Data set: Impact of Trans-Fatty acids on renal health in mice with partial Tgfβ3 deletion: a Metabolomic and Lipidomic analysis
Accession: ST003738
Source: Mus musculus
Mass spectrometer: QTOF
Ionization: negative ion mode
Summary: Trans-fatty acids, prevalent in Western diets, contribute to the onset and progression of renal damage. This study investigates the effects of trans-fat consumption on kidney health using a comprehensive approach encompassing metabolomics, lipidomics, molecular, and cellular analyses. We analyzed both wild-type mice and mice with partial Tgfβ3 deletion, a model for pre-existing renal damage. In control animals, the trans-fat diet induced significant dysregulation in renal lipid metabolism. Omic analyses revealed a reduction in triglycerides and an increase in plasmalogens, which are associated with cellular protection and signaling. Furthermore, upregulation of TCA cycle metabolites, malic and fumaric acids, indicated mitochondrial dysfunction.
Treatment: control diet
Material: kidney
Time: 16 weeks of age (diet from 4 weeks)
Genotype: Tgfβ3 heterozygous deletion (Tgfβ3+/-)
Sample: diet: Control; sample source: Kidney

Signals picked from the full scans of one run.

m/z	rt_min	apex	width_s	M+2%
786.529	15.28	4.2e4	17	12
239.060	15.31	1.0e4	404	-
955.451	15.33	6.1e3	17	-
810.532	15.35	4.4e5	17	11
832.511	15.35	2.1e4	17	-
910.454	15.35	6.0e3	18	-
887.567	15.36	1.4e5	15	13
748.529	15.36	7.6e4	15	15
790.541	15.43	2.0e5	10	11
862.597	15.43	5.2e4	14	21
223.028	15.43	3.4e4	425	-
839.598	15.43	2.2e4	15	-
858.526	15.45	1.2e4	10	-
878.592	15.46	8.5e4	11	-
742.540	15.50	1.2e5	12	11
224.029	15.53	7.2e3	353	-
766.542	15.60	1.4e6	18	11
911.461	15.66	1.4e4	26	-
912.467	15.68	2.0e4	27	25
764.581	15.70	3.1e4	45	-
988.692	15.70	5.8e3	14	26
736.528	15.71	6.5e3	18	16
902.513	15.73	1.1e4	31	16
808.604	15.73	9.9e3	69	-
830.593	15.76	1.4e5	42	12
765.584	15.76	1.3e4	45	-
854.594	15.78	2.0e5	32	-
898.578	15.80	7.7e3	48	33
860.591	15.81	1.9e4	18	-
922.578	15.81	1.1e4	36	-
1014.709	15.90	1.2e4	13	-
700.529	15.93	6.1e4	17	-
886.608	16.01	3.6e4	14	21
702.539	16.01	8.8e3	20	-
838.596	16.03	5.4e4	26	-
792.556	16.03	2.1e4	18	26
136.984	16.05	5.7e3	259	-
862.661	16.08	1.3e4	11	18
816.656	16.10	1.7e4	12	16
788.579	16.10	7.2e3	24	-
813.549	16.11	7.1e3	41	-
803.629	16.13	4.8e4	19	13
1005.052	16.18	8.9e3	11	-
753.474	16.20	1.8e4	15	13
727.475	16.20	1.2e4	15	11
782.427	16.23	8.9e3	17	14
772.398	16.26	7.7e3	22	-
790.597	16.28	7.1e4	36	-
91.022	16.28	6.3e3	330	-
1152.762	16.31	1.3e4	13	27
806.592	16.33	4.5e4	31	-
878.604	16.36	1.4e5	15	24
774.546	16.38	1.9e5	14	12
842.531	16.38	1.6e4	14	20
792.597	16.38	9.8e3	31	-
920.473	16.38	6.1e3	14	29
792.556	16.40	2.3e4	14	-
858.597	16.43	6.6e3	38	-
780.556	16.46	1.3e4	15	17
856.603	16.48	3.5e4	66	-
726.544	16.53	1.8e4	21	-
846.667	16.53	7.7e3	12	18
750.546	16.56	2.7e5	14	10
788.546	16.56	5.7e4	32	-
896.473	16.56	7.9e3	15	28
818.532	16.58	2.1e4	16	15
886.522	16.58	6.3e3	16	-
744.555	16.60	3.0e4	15	13
789.548	16.61	2.5e4	32	-
840.610	16.61	9.0e3	50	18
904.616	16.61	6.2e3	14	36
874.604	16.65	8.2e3	17	23
753.490	16.73	1.1e4	16	-
753.558	16.73	6.2e3	33	-
844.644	16.75	6.1e3	13	-
798.414	16.76	9.4e3	24	-
808.443	16.78	1.0e4	19	18
779.489	16.80	1.7e4	19	15
688.588	16.81	6.2e3	14	15
1032.719	16.83	8.3e3	13	-
862.606	16.85	2.2e4	18	-
99.926	16.85	8.7e3	1275	-
794.570	16.86	1.7e4	18	18
829.645	16.88	6.7e4	22	14
897.630	16.88	6.1e3	23	-
864.612	16.91	2.5e4	31	16
832.609	16.93	1.1e5	29	13
638.573	16.93	1.2e4	12	11
900.594	16.95	9.1e3	31	20
850.673	17.00	6.1e3	18	-
206.973	17.03	9.4e3	389	-
849.669	17.06	1.2e4	19	-
162.983	17.06	7.5e3	342	-
888.623	17.08	1.7e4	15	-
817.642	17.08	8.6e3	24	-
904.617	17.10	6.2e3	15	-
855.661	17.13	1.0e5	30	14
1198.803	17.13	5.8e3	11	30
923.646	17.15	8.9e3	33	-
1016.725	17.23	4.0e4	13	19
755.489	17.25	1.6e4	17	-
729.490	17.25	8.8e3	17	-
828.656	17.25	8.3e3	13	-
892.619	17.28	4.9e4	17	18
784.442	17.28	8.4e3	16	14
774.414	17.30	9.7e3	21	41
875.685	17.36	1.1e4	25	-
854.672	17.48	6.3e3	12	-
729.563	17.53	6.6e3	16	-
125.873	17.55	6.1e3	24	-
681.579	17.55	5.7e3	12	-
888.625	17.56	8.7e4	14	18
664.589	17.56	5.8e4	12	11
763.505	17.56	1.5e4	12	14
753.477	17.56	7.2e3	11	-
728.559	17.60	1.3e4	16	-
858.625	17.61	1.2e4	27	18
890.689	17.61	7.8e3	9	20
882.622	17.61	7.2e3	26	26
844.673	17.66	1.2e4	15	-
684.614	17.66	5.9e3	12	-
843.659	17.68	2.0e4	14	-
876.623	17.70	7.0e3	14	27
781.504	17.73	1.6e4	17	13
800.429	17.73	9.3e3	19	44
755.505	17.75	8.9e3	16	12
1180.793	17.76	8.1e3	12	29
810.457	17.78	8.1e3	21	-
690.605	17.81	8.8e4	12	11
758.591	17.81	1.0e4	12	16
772.541	17.81	9.3e3	11	75
707.594	17.81	7.3e3	13	16
680.575	17.81	6.9e3	13	-
789.523	17.83	2.1e4	14	28
899.647	17.86	1.9e4	22	15
854.672	17.86	1.3e4	13	-
834.458	17.86	8.0e3	16	-
779.500	17.88	1.1e4	17	-
831.661	17.90	1.8e5	26	12
805.504	17.90	9.8e3	16	-
824.429	17.90	6.4e3	19	-
710.630	17.95	6.9e3	11	15
874.697	18.05	7.3e3	13	-
1018.740	18.08	1.1e4	13	25
906.635	18.15	7.1e4	15	19
678.604	18.31	1.6e4	11	12
755.492	18.43	9.3e3	12	43
834.675	18.43	6.0e3	22	-
666.605	18.45	6.7e4	11	10
765.521	18.45	2.3e4	11	16
993.649	18.50	5.9e3	57	21
925.663	18.51	2.1e4	55	-
857.678	18.53	2.5e5	53	13
890.639	18.55	3.3e4	15	-
856.688	18.68	2.2e4	12	-
692.621	18.70	1.1e5	11	10
791.537	18.70	3.1e4	11	14
709.610	18.70	9.0e3	11	14
760.606	18.70	7.3e3	10	-
774.557	18.70	6.4e3	10	76
781.508	18.71	1.3e4	12	-
682.591	18.71	7.6e3	11	-
783.514	18.73	8.4e3	13	-
877.700	18.81	7.7e3	33	-
845.675	18.86	4.1e4	40	16
774.557	19.01	7.5e3	11	68
692.622	19.03	2.2e5	11	9
791.537	19.03	5.1e4	12	13
781.508	19.03	2.2e4	12	41
709.610	19.03	1.4e4	11	14
682.592	19.03	1.2e4	11	43
760.607	19.03	8.3e3	11	-
712.646	19.10	1.0e4	12	10
779.539	19.15	6.2e3	13	-
680.620	19.16	2.1e4	12	-
859.693	19.50	2.2e5	37	12
927.678	19.51	2.0e4	44	16
783.523	19.81	1.6e4	11	46
711.626	19.81	9.8e3	11	15
694.637	19.83	1.8e5	10	10
793.553	19.83	4.0e4	10	15
684.607	19.83	8.3e3	10	46
918.670	19.95	8.4e3	17	22
384.983	20.35	7.0e3	282	-
458.002	20.38	7.5e3	279	-
373.954	20.50	7.4e3	235	-
309.963	20.71	9.7e3	366	-
383.982	21.03	2.6e4	283	-
235.943	21.08	7.4e3	203	-
338.984	21.11	6.4e3	284	-
100.933	21.96	2.1e4	994	-
235.942	22.18	6.7e3	31	-
217.861	22.32	7.5e3	701	-
307.856	22.66	1.0e4	700	-
380.977	22.76	6.2e4	127	-
280.983	22.76	5.7e4	123	-
430.973	22.76	5.4e4	120	-
292.983	22.76	7.5e3	153	-
242.986	22.76	6.4e3	127	-
342.980	22.76	6.2e3	148	-
